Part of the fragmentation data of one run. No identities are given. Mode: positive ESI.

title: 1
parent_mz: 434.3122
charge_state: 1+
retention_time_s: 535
productMz: [210.2145, 225.2242, 323.0255, 325.0259, 333.3855, 334.8999, 371.4458, 374.2309, 376.3129, 385.0402, 389.3628, 390.3968, 416.3304, 417.3242]
abundance: [2536, 5683, 3491, 1680, 1017, 5078, 1214, 2242, 9999, 1670, 2597, 1045, 8979, 4033]

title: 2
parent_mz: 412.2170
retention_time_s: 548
productMz: [156.0362, 238.1891, 239.9782, 329.1450, 330.1461, 331.2888, 337.1375, 352.2099, 371.1915, 376.7063, 377.4312, 393.4145, 394.2724, 395.3042]
abundance: [869, 712, 765, 2048, 696, 1009, 1907, 946, 758, 938, 1643, 3564, 9630, 9999]

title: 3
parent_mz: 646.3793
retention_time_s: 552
productMz: [201.0444, 401.2459, 529.3222, 583.4282, 601.3890]
abundance: [582, 1200, 1907, 523, 9999]

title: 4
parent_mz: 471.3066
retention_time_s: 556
productMz: [149.0231, 193.0493, 199.0750, 202.1077, 217.0857, 261.1118, 324.2168, 331.1859, 341.0648, 371.2169, 385.0919, 403.1024, 424.3047, 471.3056]
abundance: [9799, 3508, 705, 852, 3257, 1202, 946, 2047, 2605, 7533, 2282, 1958, 839, 9999]

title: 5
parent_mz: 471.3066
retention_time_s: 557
productMz: [193.0641, 331.2983, 371.2571, 372.2458, 385.1577, 386.1192, 403.0738, 411.2139, 424.4029, 426.2770, 427.2501, 435.2399, 453.3824, 454.4147]
abundance: [2444, 1216, 8437, 1054, 9999, 1487, 2075, 725, 1659, 1295, 1088, 769, 1444, 1988]

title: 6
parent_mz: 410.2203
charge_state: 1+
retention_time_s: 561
productMz: [309.1609, 326.2186, 327.2080, 328.3364, 333.1182, 336.1086, 337.2275, 347.1968, 365.2802, 374.2620, 392.1861, 393.1523]
abundance: [4238, 1654, 3361, 934, 498, 2433, 871, 833, 1248, 538, 9999, 3385]

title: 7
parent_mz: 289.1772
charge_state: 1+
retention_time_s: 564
productMz: [106.0860, 107.0892, 149.0597, 176.0917, 177.1287, 227.2005, 228.2041, 229.1584, 231.1358, 243.1750, 271.1349, 271.1695, 271.2439, 289.1767]
abundance: [2685, 609, 605, 156, 156, 812, 956, 222, 155, 144, 262, 279, 145, 9999]

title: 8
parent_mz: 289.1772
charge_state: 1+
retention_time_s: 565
productMz: [88.0682, 106.0031, 107.0804, 149.0611, 161.1747, 227.2693, 229.1225, 231.2445, 232.9577, 243.1891, 245.0629, 261.2691, 271.1669, 272.1767]
abundance: [1874, 7587, 1681, 1892, 743, 3703, 1750, 1003, 1005, 1576, 841, 1815, 9999, 746]

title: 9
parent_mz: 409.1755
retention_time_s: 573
productMz: [306.2733, 309.3259, 326.2375, 327.2300, 335.2603, 336.1912, 349.3183, 350.4070, 351.2812, 373.2351, 390.4013, 391.3350, 392.2862, 394.4110]
abundance: [787, 987, 742, 3078, 722, 3287, 1175, 726, 742, 774, 1916, 5469, 9999, 691]

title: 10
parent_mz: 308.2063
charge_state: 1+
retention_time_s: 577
productMz: [119.0555, 130.9478, 138.1771, 151.1652, 173.1324, 184.8696, 192.1712, 222.8875, 224.1907, 252.2504, 263.0113, 273.3004, 280.2258, 291.3614]
abundance: [5117, 1067, 1311, 1236, 1720, 1866, 1528, 1479, 1636, 1479, 2785, 1712, 1109, 9999]

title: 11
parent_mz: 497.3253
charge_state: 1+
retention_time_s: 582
productMz: [312.3618, 361.2283, 367.2657, 410.3099, 411.1768, 412.2006, 435.2347, 437.3553, 438.3129, 439.3630, 441.2875, 462.3667, 479.3486, 480.3979]
abundance: [962, 859, 1064, 9999, 1131, 793, 865, 2125, 1748, 2419, 4772, 985, 3794, 7441]

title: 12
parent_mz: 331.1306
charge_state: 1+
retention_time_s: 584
productMz: [82.9933, 174.9632, 209.1620, 215.1168, 227.0795, 231.1097, 247.1285, 253.0533, 254.9655, 271.1895, 275.0356, 285.2334, 313.2331, 314.2292]
abundance: [505, 5751, 807, 576, 676, 3195, 749, 1666, 853, 1477, 9999, 588, 4340, 475]

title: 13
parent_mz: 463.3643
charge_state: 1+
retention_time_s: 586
productMz: [167.1184, 216.0285, 312.9810, 343.2267, 376.2723, 377.8990, 378.8491, 403.2750, 405.3841, 407.1898, 408.1770, 418.3098, 445.3982, 446.2237]
abundance: [360, 436, 410, 408, 3261, 410, 363, 636, 514, 9999, 716, 906, 1551, 2272]

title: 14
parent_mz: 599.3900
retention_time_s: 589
productMz: [158.8626, 166.1623, 184.1449, 216.0486, 298.1549, 302.2307, 385.3418, 459.3602, 467.3745, 499.3690, 581.7113]
abundance: [567, 323, 4650, 5131, 9999, 2020, 1869, 843, 2052, 5341, 434]

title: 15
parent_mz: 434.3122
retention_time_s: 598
productMz: [268.1201, 321.0262, 322.9895, 324.9780, 333.2483, 349.2051, 374.2323, 376.3812, 388.2755, 389.2873, 392.3810, 402.9672, 416.3141, 417.3971]
abundance: [520, 867, 1842, 758, 876, 484, 857, 886, 2012, 9999, 1460, 682, 2047, 1670]

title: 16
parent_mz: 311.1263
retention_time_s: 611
productMz: [105.0333, 109.1028, 128.9535, 142.9384, 167.0694, 202.9221, 207.0790, 228.9022, 233.0599, 248.1150, 253.8901, 275.2021, 293.2057, 311.1251]
abundance: [516, 415, 1855, 5105, 308, 862, 310, 451, 429, 316, 1858, 426, 363, 9999]

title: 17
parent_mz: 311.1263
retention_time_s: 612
productMz: [142.1811, 142.9087, 145.1389, 183.1585, 205.2520, 233.2836, 237.2423, 251.2329, 253.1556, 265.2762, 269.2162, 279.2779, 293.2672, 294.2806]
abundance: [538, 1010, 516, 727, 594, 622, 950, 1631, 998, 2196, 895, 615, 9999, 737]

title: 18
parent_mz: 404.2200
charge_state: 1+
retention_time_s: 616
productMz: [302.1001, 323.3112, 330.2656, 332.3600, 341.0608, 344.3680, 347.4014, 357.3425, 359.2724, 369.2982, 372.9662, 376.4312, 386.4211, 387.3352]
abundance: [2295, 1920, 1855, 1830, 2002, 1576, 1940, 2654, 2281, 2080, 1957, 2064, 9999, 7172]

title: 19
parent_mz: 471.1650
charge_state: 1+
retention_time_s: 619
productMz: [192.9995, 199.0024, 385.1265, 397.2656, 403.1760, 410.6952, 411.3447, 413.3598, 425.3136, 427.3598, 435.3266, 453.3423, 454.3421, 462.6872]
abundance: [5058, 4382, 9999, 1872, 3855, 1515, 2617, 4201, 2986, 1854, 2827, 2893, 2683, 2126]

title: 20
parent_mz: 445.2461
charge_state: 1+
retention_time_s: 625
productMz: [344.3560, 365.2879, 383.3833, 386.1785, 387.2735, 388.8757, 401.2356, 402.1108, 411.3936, 421.2049, 427.6949, 428.3865, 429.2965, 430.1307]
abundance: [1853, 1058, 885, 1318, 2905, 962, 1719, 875, 801, 1215, 1482, 1627, 5136, 9999]

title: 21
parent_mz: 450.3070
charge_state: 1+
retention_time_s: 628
productMz: [224.9500, 231.1885, 293.2874, 365.3626, 367.3700, 377.3590, 387.4490, 389.2025, 392.3234, 405.4019, 410.2224, 432.1894, 433.3185, 444.1202]
abundance: [398, 329, 366, 343, 308, 1351, 319, 353, 9999, 2315, 602, 1285, 664, 358]

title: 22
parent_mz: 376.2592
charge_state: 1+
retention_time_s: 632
productMz: [209.2107, 270.3090, 271.3313, 275.2336, 291.2480, 292.2827, 293.2160, 302.2031, 303.1390, 313.1744, 331.2815, 348.2927, 358.2399, 359.2674]
abundance: [2298, 2342, 1809, 1530, 1667, 2978, 9999, 4131, 1252, 1869, 3184, 1345, 9125, 3797]

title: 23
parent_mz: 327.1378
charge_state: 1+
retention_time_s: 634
productMz: [98.9839, 105.0333, 149.0595, 171.0441, 177.0546, 205.0858, 249.0910, 281.1163, 309.1482, 327.1365]
abundance: [598, 4294, 414, 359, 676, 9999, 1897, 369, 7245, 1382]

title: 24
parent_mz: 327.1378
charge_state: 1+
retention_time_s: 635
productMz: [104.9689, 205.0712, 249.1982, 251.0633, 309.1882]
abundance: [1775, 9023, 449, 772, 9999]

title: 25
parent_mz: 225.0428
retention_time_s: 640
productMz: [105.0332, 109.1013, 113.0594, 147.0434, 165.0540, 166.9572, 169.0854, 184.8892, 184.9670, 207.1748, 209.0286, 211.0090]
abundance: [9999, 312, 432, 334, 377, 9162, 336, 445, 318, 307, 4854, 957]

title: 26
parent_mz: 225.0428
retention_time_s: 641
productMz: [83.0290, 105.0583, 109.1079, 123.0588, 147.0758, 165.1285, 167.1305, 169.1564, 183.1341, 189.1338, 207.1189, 208.1886, 209.0008, 210.9959]
abundance: [635, 5698, 1505, 1600, 472, 834, 1251, 834, 739, 1684, 9999, 487, 9355, 1981]

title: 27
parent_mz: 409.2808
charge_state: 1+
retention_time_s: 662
productMz: [123.0343, 187.1255, 277.1876, 310.3542, 321.2588, 335.3391, 349.2545, 351.3117, 366.9504, 373.1247, 374.4634, 390.4093, 391.3419, 392.2874]
abundance: [1617, 1485, 1207, 1053, 1122, 1200, 4194, 1615, 1697, 1296, 1319, 1921, 9999, 2374]

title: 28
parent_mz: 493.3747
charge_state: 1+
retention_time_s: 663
productMz: [102.1012, 118.0291, 373.3745, 391.3459, 392.3178, 394.3089, 433.4248, 434.5256, 437.0199, 448.3473, 450.2543, 475.2706, 476.3730, 485.0698]
abundance: [5336, 1003, 840, 590, 9999, 955, 989, 1153, 629, 7529, 677, 3454, 5141, 2431]

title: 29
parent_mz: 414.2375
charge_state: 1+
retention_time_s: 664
productMz: [128.9539, 257.0577, 313.1197, 357.1482, 369.1806, 396.2258, 397.2319, 414.2360]
abundance: [196, 184, 1791, 84, 114, 1145, 177, 9999]

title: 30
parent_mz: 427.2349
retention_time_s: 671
productMz: [140.1068, 149.0230, 193.0493, 199.0752, 217.0856, 261.1115, 341.0649, 359.0757]
abundance: [679, 2661, 5727, 843, 3693, 1230, 9999, 4545]

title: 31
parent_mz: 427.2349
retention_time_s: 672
productMz: [129.0229, 185.0338, 192.9651, 199.0413, 217.0937, 261.1542, 269.1690, 287.1631, 315.2425, 341.0607, 342.0507, 359.0607, 409.3127, 410.3288]
abundance: [394, 845, 2330, 441, 590, 461, 2514, 585, 708, 9999, 789, 805, 795, 484]

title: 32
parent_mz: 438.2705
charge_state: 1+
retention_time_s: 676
productMz: [128.9540, 149.0604, 286.3311, 291.1941, 298.2016, 308.1974, 309.1994, 337.1897, 338.2325, 375.2472, 392.2548, 393.2571, 394.9070, 420.2907]
abundance: [875, 435, 344, 768, 627, 2890, 6674, 443, 2104, 5278, 1102, 9999, 357, 371]

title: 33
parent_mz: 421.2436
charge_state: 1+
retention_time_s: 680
productMz: [319.1936, 337.2250, 375.2805, 376.3104]
abundance: [9999, 1691, 815, 4619]

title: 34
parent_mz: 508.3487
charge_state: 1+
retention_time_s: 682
productMz: [282.9397, 380.3102, 391.3015, 423.0654, 448.2846, 462.5583, 463.3953, 466.6796, 473.4807, 483.0019, 490.3553, 491.3788, 499.5503, 500.4453]
abundance: [1621, 1091, 1265, 3813, 3908, 2600, 3091, 3515, 1338, 1256, 8217, 9501, 9999, 2646]

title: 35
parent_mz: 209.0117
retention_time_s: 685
productMz: [103.0539, 105.0331, 131.0490, 181.1009, 191.0857]
abundance: [651, 1438, 9999, 679, 630]

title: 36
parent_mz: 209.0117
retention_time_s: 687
productMz: [95.1017, 97.1031, 123.0820, 131.0550, 135.0838, 139.1062, 149.0776, 151.1392, 163.0267, 167.1155, 181.1315, 191.1414, 193.0280, 194.0404]
abundance: [655, 1027, 738, 1284, 1404, 565, 1396, 1056, 1916, 1526, 1155, 9999, 799, 703]

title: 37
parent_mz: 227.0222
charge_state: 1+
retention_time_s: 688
productMz: [109.1507, 111.1424, 123.1411, 141.0668, 163.0675, 165.1784, 167.1331, 169.1513, 171.0352, 181.1510, 185.2207, 191.1664, 209.0907, 211.0395]
abundance: [945, 802, 641, 737, 783, 1100, 542, 682, 540, 1256, 423, 1671, 9999, 1142]

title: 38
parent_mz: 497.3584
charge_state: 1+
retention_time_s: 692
productMz: [116.0321, 182.1536, 198.0817, 312.3896, 324.2649, 399.4118, 422.4460, 437.3258, 439.5286, 441.3963, 453.1549, 479.4098, 480.4047, 489.0112]
abundance: [9999, 6332, 2232, 3213, 2245, 4921, 3130, 1326, 1368, 1267, 1241, 3166, 3535, 1234]

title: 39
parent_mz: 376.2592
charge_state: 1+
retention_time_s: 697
productMz: [209.1530, 275.1998, 291.1495, 292.3021, 293.2892, 294.2769, 302.2902, 303.0889, 306.3666, 313.2486, 317.0823, 331.2955, 358.3674, 359.3018]
abundance: [1464, 1252, 1920, 1670, 6523, 1287, 3669, 1273, 1378, 1602, 1329, 5409, 9999, 2730]

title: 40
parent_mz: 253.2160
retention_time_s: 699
productMz: [115.0097, 121.1244, 125.0634, 169.1044, 193.2356, 195.1307, 197.1714, 207.2652, 211.1017, 217.2525, 221.1069, 225.2144, 235.2267, 236.2505]
abundance: [330, 430, 357, 467, 860, 590, 532, 632, 420, 2059, 9999, 672, 7138, 387]

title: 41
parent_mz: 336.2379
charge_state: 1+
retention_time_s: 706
productMz: [195.0665, 235.1004, 254.2013, 276.0836, 290.1258, 291.1724, 301.2240, 318.2996, 319.3372]
abundance: [384, 1075, 415, 333, 518, 9999, 499, 1816, 782]

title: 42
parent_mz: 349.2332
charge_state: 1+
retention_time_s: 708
productMz: [123.0920, 163.0376, 181.1757, 199.1562, 229.1340, 233.2046, 236.1287, 263.3072, 265.1422, 293.0575, 303.3769, 321.2881, 331.2796, 332.1060]
abundance: [606, 759, 558, 1428, 762, 810, 588, 740, 572, 590, 2394, 561, 9999, 626]

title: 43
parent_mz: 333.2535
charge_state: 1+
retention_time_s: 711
productMz: [149.0551, 193.0938, 205.1095, 211.0734, 219.2521, 221.1252, 231.1960, 255.1367, 263.2665, 273.3182, 277.1981, 291.1955, 315.3157, 316.3419]
abundance: [803, 813, 974, 1926, 775, 818, 717, 1207, 745, 743, 1316, 709, 9999, 1110]

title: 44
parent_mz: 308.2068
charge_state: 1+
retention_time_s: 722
productMz: [109.1004, 112.9247, 128.9535, 144.9267, 207.1122, 224.1394, 266.9884, 268.8922]
abundance: [1163, 909, 2509, 1023, 9999, 6716, 1516, 1466]

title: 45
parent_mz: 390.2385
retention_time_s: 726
productMz: [223.2242, 306.2250, 307.1796, 362.2951, 372.3425]
abundance: [470, 9999, 2035, 673, 624]

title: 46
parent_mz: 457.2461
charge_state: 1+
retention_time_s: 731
productMz: [273.1288, 337.2210, 372.3343, 373.0695, 379.4684, 397.2143, 399.2690, 412.2965, 413.6742, 425.5060, 439.3901, 440.2941, 448.2016, 449.4760]
abundance: [2191, 2776, 2474, 3159, 1996, 2632, 9999, 3034, 2496, 1633, 6240, 6591, 2788, 1484]

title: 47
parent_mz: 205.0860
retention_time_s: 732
productMz: [95.0901, 121.1138, 123.0943, 127.0022, 135.1253, 147.0705, 149.0498, 161.1471, 164.2076, 176.1038, 177.1602, 187.9289, 198.1576, 203.0432]
abundance: [1055, 2311, 928, 1376, 622, 509, 9999, 2026, 1150, 506, 983, 1229, 1949, 784]

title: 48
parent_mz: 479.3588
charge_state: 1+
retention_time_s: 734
productMz: [295.1059, 304.1034, 377.3461, 392.3886, 405.3846, 419.3474, 421.3941, 422.4338, 434.0721, 436.1214, 460.7594, 461.4674, 462.3527, 471.3445]
abundance: [456, 310, 313, 9999, 449, 1041, 401, 355, 381, 351, 419, 2225, 1738, 1538]

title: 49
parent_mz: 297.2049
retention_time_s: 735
productMz: [112.8985, 170.8708, 195.1465, 205.1667, 209.1214, 219.1181, 233.1992, 237.2084, 247.3087, 251.1805, 255.2331, 261.2487, 279.2019, 281.2059]
abundance: [427, 468, 640, 585, 471, 768, 1316, 1293, 597, 2461, 1667, 1128, 9999, 509]

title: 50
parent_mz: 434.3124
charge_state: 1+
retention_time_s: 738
productMz: [210.9910, 293.0963, 321.0079, 323.0181, 333.2433, 334.6984, 350.1606, 375.3164, 376.4533, 389.2143, 403.1888, 416.4967, 417.3811, 425.5197]
abundance: [1881, 2033, 2854, 8227, 2225, 2365, 2345, 1929, 6459, 1664, 5776, 9999, 7299, 4804]

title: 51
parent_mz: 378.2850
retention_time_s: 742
productMz: [119.0742, 128.9531, 145.1220, 207.2403, 267.8999, 284.1166, 338.2339, 375.2382]
abundance: [4668, 9398, 9999, 5228, 4393, 4916, 4844, 4869]

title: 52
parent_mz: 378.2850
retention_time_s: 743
productMz: [145.0437, 217.1298, 289.2249, 361.3137]
abundance: [1527, 690, 3164, 9999]

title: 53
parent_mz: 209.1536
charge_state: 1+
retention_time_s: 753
productMz: [103.0574, 121.1242, 125.1090, 139.0876, 151.1240, 153.1483, 165.1499, 167.1195, 167.9802, 173.1491, 181.1376, 191.1133, 191.9833, 193.1061]
abundance: [615, 1288, 1365, 2402, 1166, 765, 895, 1102, 1163, 756, 915, 9999, 892, 665]

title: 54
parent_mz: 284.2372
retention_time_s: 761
productMz: [256.2625, 284.2372]
abundance: [146, 9999]

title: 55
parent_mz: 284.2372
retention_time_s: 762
productMz: [84.9948, 140.0968, 182.1976, 215.9198, 225.0558, 227.0745, 228.1111, 229.2597, 239.2190, 241.2005, 243.2972, 249.2569, 253.1976, 267.2401]
abundance: [687, 797, 859, 743, 2303, 890, 1105, 1165, 2340, 991, 2473, 719, 1238, 9999]

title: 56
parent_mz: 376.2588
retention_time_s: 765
productMz: [99.0608, 289.3454, 291.0729, 292.2750, 293.2956, 302.2806, 303.2959, 306.3525, 313.2672, 331.3435, 348.3629, 354.8221, 358.3254, 359.3680]
abundance: [1367, 2127, 1461, 5233, 6822, 3020, 1319, 2764, 1805, 1608, 1442, 1617, 9999, 7615]

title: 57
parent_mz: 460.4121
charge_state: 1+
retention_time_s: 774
productMz: [347.3542, 348.3413, 349.4248, 358.2615, 360.2549, 375.1689, 400.8587, 404.3922, 442.3830, 443.3835, 451.7213]
abundance: [623, 9999, 1204, 305, 771, 333, 359, 643, 1155, 1373, 525]

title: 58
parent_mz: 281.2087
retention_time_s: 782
productMz: [97.1245, 123.1178, 193.1980, 197.1923, 207.1759, 223.2497, 227.2152, 245.3088, 263.2679]
abundance: [669, 723, 319, 381, 555, 818, 330, 2373, 9999]

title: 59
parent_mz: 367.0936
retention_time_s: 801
productMz: [149.0752, 245.1885, 293.2100, 307.1989, 309.0102, 321.2694, 331.2623, 339.2021, 340.1163, 349.3979]
abundance: [316, 3149, 409, 556, 5673, 2693, 1305, 381, 2037, 9999]

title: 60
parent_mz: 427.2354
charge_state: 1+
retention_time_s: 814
productMz: [110.9605, 128.8816, 185.1075, 269.1335, 287.2104, 315.1913, 342.1684, 353.1783, 367.2722, 369.2647, 382.3131, 391.4511, 395.2845, 409.2533]
abundance: [701, 2136, 653, 9999, 2651, 2522, 860, 470, 1105, 1136, 547, 530, 431, 3308]

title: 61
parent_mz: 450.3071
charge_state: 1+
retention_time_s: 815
productMz: [291.3521, 309.2318, 319.3172, 365.1163, 387.0861, 388.3543, 392.2938, 393.2747, 394.1555, 405.3745, 432.4128, 433.4091, 436.3055, 444.7929]
abundance: [1493, 861, 1124, 1915, 835, 1544, 9999, 2411, 4970, 814, 5331, 3474, 867, 1020]

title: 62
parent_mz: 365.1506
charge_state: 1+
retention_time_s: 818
productMz: [155.1367, 157.1079, 243.2105, 253.2723, 277.2815, 281.2384, 293.2877, 305.2825, 307.3424, 319.3320, 322.2442, 323.1094, 347.3427, 348.2552]
abundance: [570, 521, 534, 689, 821, 565, 537, 1398, 1670, 841, 533, 719, 9999, 842]

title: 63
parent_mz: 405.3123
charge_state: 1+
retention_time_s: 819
productMz: [155.1053, 169.0529, 170.0831, 171.1875, 187.1341, 329.8723, 387.2129, 388.2169]
abundance: [505, 2895, 9999, 421, 334, 311, 1376, 598]

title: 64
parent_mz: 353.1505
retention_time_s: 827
productMz: [161.0068, 233.0934, 235.1755, 265.2356, 270.2643, 271.3301, 293.2866, 295.3114, 297.2369, 307.3834, 311.2212, 317.3321, 325.3398, 335.3265]
abundance: [471, 879, 469, 954, 1070, 489, 990, 1922, 1317, 981, 632, 745, 540, 9999]

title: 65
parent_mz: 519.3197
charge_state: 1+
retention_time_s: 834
productMz: [128.9535, 136.0524, 184.1704, 202.1060, 218.1307, 256.1163, 302.1968, 379.1989, 383.2515, 419.2304, 453.3312, 456.3174, 483.3439, 519.3187]
abundance: [184, 811, 221, 124, 168, 104, 169, 387, 359, 2429, 170, 438, 1016, 9999]

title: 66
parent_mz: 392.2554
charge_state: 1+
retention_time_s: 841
productMz: [207.1128, 306.1807, 307.1841, 308.1874, 364.2521, 374.2427]
abundance: [532, 1988, 6528, 9999, 417, 2710]

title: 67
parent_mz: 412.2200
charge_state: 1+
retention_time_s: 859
productMz: [257.0891, 313.1518, 355.1501, 356.1577, 369.2148, 412.2201]
abundance: [395, 1975, 9999, 7875, 420, 7416]

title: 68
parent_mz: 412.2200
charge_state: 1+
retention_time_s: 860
productMz: [313.1620, 355.1720, 356.1614, 357.1347, 369.2169, 394.3570, 395.3173]
abundance: [642, 3357, 9999, 684, 1784, 444, 653]

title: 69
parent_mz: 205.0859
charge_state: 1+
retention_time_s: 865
productMz: [105.1000, 107.1201, 109.0628, 121.0298, 145.1027, 146.9206, 149.0370, 159.0096, 161.1305, 163.1996, 164.0192, 187.2343]
abundance: [711, 310, 2179, 1254, 815, 421, 9999, 888, 557, 410, 3403, 1539]

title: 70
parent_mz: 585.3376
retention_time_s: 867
productMz: [158.9610, 216.1187, 298.1866, 331.1850, 371.2511, 416.3210, 453.4169, 538.4144, 568.4307]
abundance: [464, 6904, 831, 400, 9999, 306, 455, 833, 2724]

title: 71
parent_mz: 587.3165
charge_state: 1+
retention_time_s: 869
productMz: [135.0243, 191.1326, 216.1505, 371.3978, 372.3057, 373.3080, 419.2724, 420.2853, 449.4619, 475.4288, 476.4580, 552.5087, 569.5203, 570.4940]
abundance: [2588, 1046, 1323, 1232, 1983, 1704, 3161, 9711, 1543, 2398, 8515, 2546, 1961, 9999]

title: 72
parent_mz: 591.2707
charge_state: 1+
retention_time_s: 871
productMz: [385.1346, 387.3774, 452.8727, 501.2955, 504.4106, 515.1690, 531.3221, 533.2451, 553.0565, 573.3777, 574.5132, 576.4147, 582.5967, 583.4493]
abundance: [1140, 852, 1688, 1122, 1058, 725, 1511, 1316, 1658, 2657, 9999, 1837, 1921, 1017]

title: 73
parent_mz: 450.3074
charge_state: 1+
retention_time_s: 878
productMz: [365.1949, 377.3876, 387.0855, 388.1206, 391.4101, 392.3495, 393.3096, 394.2226, 409.2307, 415.4221, 432.3835, 433.5104]
abundance: [506, 534, 676, 441, 628, 9999, 888, 1254, 471, 663, 1859, 1525]

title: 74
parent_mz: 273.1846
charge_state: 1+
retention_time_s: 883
productMz: [149.1832, 175.1007, 199.0472, 203.2135, 215.1414, 217.1281, 227.1395, 231.1871, 245.3044, 255.1645, 256.3041]
abundance: [1072, 501, 307, 536, 635, 2827, 460, 732, 611, 9999, 915]

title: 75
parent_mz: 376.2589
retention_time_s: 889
productMz: [281.2924, 289.7057, 293.2342, 302.2654, 316.1482, 319.0062, 320.3120, 331.2265, 340.0055, 349.3225, 358.2283, 359.2673]
abundance: [337, 417, 1346, 630, 375, 305, 352, 518, 517, 353, 9999, 1797]

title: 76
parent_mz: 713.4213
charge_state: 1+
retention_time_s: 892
productMz: [159.0522, 216.0736, 217.1437, 298.1741, 299.3173, 416.3623, 499.3973, 500.5219, 538.4670, 539.4965, 581.5836, 582.4998]
abundance: [618, 9999, 589, 4191, 317, 1376, 6591, 716, 594, 400, 4370, 813]

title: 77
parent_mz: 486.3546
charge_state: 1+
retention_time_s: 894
productMz: [223.2550, 330.2630, 331.9337, 399.2247, 400.2606, 423.4478, 426.4478, 428.4204, 439.4027, 441.0043, 442.1419, 442.8849, 451.3468, 469.1534]
abundance: [349, 424, 386, 9999, 370, 658, 485, 381, 341, 427, 569, 542, 409, 7826]

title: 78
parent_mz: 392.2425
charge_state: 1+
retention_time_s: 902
productMz: [306.1806, 307.1842, 308.1864, 374.2428, 392.2444]
abundance: [1592, 5737, 9999, 529, 7348]

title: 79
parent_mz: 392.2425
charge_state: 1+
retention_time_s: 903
productMz: [289.2142, 290.2037, 306.1985, 307.2107, 308.1907, 309.1859, 374.2835]
abundance: [337, 1200, 769, 2340, 4514, 527, 9999]

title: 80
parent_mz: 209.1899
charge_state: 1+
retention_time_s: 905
productMz: [83.0467, 109.1210, 121.0853, 123.1230, 125.1648, 135.1371, 139.0905, 149.1046, 151.1784, 153.1080, 163.1249, 191.1482]
abundance: [377, 361, 838, 956, 721, 1089, 460, 814, 1134, 843, 347, 9999]

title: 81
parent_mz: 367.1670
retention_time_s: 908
productMz: [203.2078, 249.2493, 265.0800, 279.2770, 293.2801, 303.3545, 309.1635, 310.3446, 321.3217, 332.3954, 339.0463, 340.2184, 349.3590, 350.3722]
abundance: [376, 721, 537, 410, 383, 554, 8012, 837, 1126, 694, 442, 2502, 9999, 737]

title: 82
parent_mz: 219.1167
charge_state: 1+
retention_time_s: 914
productMz: [91.0726, 121.1425, 123.1382, 135.0166, 141.0794, 149.1170, 158.8990, 161.0971, 163.0880, 175.1552, 177.0473, 178.0824, 191.1652, 201.1345]
abundance: [9999, 616, 681, 1445, 4729, 917, 727, 476, 2881, 590, 1297, 944, 884, 1875]

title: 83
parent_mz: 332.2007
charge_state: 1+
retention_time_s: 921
productMz: [148.9668, 169.1172, 219.8505, 255.0276, 256.0266, 269.1808, 271.9435, 275.0479, 286.2730, 287.2801, 290.2093, 297.2721, 314.2224, 315.2269]
abundance: [1341, 1816, 1240, 2001, 1321, 2907, 2585, 2499, 1431, 1677, 1307, 1721, 9999, 8114]

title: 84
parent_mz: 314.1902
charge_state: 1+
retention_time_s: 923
productMz: [105.0369, 165.1948, 219.1749, 229.0731, 236.2283, 296.2291, 297.3140, 298.1163]
abundance: [349, 762, 2468, 468, 424, 5639, 9999, 475]

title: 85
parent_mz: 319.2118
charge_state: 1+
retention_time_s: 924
productMz: [135.1477, 137.1741, 149.0594, 151.1599, 169.1794, 179.1638, 191.2225, 197.1600, 207.0901, 245.2966, 263.1689, 277.2704, 283.3300, 301.2331]
abundance: [389, 1151, 674, 610, 493, 594, 377, 6576, 3125, 818, 9999, 566, 622, 4787]

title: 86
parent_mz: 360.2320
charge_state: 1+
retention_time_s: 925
productMz: [165.1268, 217.2511, 249.0861, 273.2537, 275.0471, 287.2791, 300.1812, 302.2951, 314.3500, 315.1674, 325.2481, 342.3499, 343.2398, 344.1214]
abundance: [1500, 1084, 1384, 1394, 3069, 1238, 3191, 1273, 2636, 841, 825, 5839, 9999, 2095]

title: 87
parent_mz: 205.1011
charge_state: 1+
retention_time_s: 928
productMz: [109.1182, 118.9439, 121.0948, 135.1329, 149.0693, 163.1289, 164.0125, 177.1542, 187.0428, 188.0444, 200.1245, 201.0767, 202.1454, 203.0692]
abundance: [3986, 2302, 2475, 9525, 7646, 6401, 7338, 9999, 2827, 2120, 3610, 2915, 5073, 4111]

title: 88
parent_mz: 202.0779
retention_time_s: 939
productMz: [142.1590, 184.2061, 202.0778]
abundance: [665, 56, 9999]

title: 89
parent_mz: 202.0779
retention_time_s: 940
productMz: [123.1417, 142.1571, 146.1546, 156.0696, 184.1909, 185.1126]
abundance: [332, 9999, 792, 399, 4797, 1573]

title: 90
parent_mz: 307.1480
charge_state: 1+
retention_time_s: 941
productMz: [123.1237, 161.1948, 207.1273, 221.2120, 223.1833, 229.2119, 233.1767, 247.1779, 249.2757, 251.1850, 261.3280, 275.2546, 289.2847, 290.2726]
abundance: [1307, 1064, 1088, 1169, 1269, 3093, 1476, 1887, 2470, 3449, 1053, 1661, 9999, 1366]

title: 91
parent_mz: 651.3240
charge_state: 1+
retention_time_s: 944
productMz: [337.3377, 450.3084, 463.4215, 522.2079, 566.4346, 567.5124, 588.3959, 591.3085, 593.5419, 619.7770, 624.9858, 630.2538, 630.8807, 633.3816]
abundance: [9999, 5351, 5392, 5514, 6988, 8030, 6254, 8030, 8044, 5453, 5243, 5605, 6522, 8707]

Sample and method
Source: Homo sapiens
Mass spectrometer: LTQ Orbitrap Velos
Study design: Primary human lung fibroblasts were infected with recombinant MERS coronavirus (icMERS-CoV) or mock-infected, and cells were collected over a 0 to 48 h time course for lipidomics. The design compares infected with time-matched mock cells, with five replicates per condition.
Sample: method: lipidomics LC-MS/MS, positive mode, HSS T3, LTQ Orbitrap Velos; time: 48 h; material: primary lung fibroblasts; treatment: icMERS-CoV infection
Data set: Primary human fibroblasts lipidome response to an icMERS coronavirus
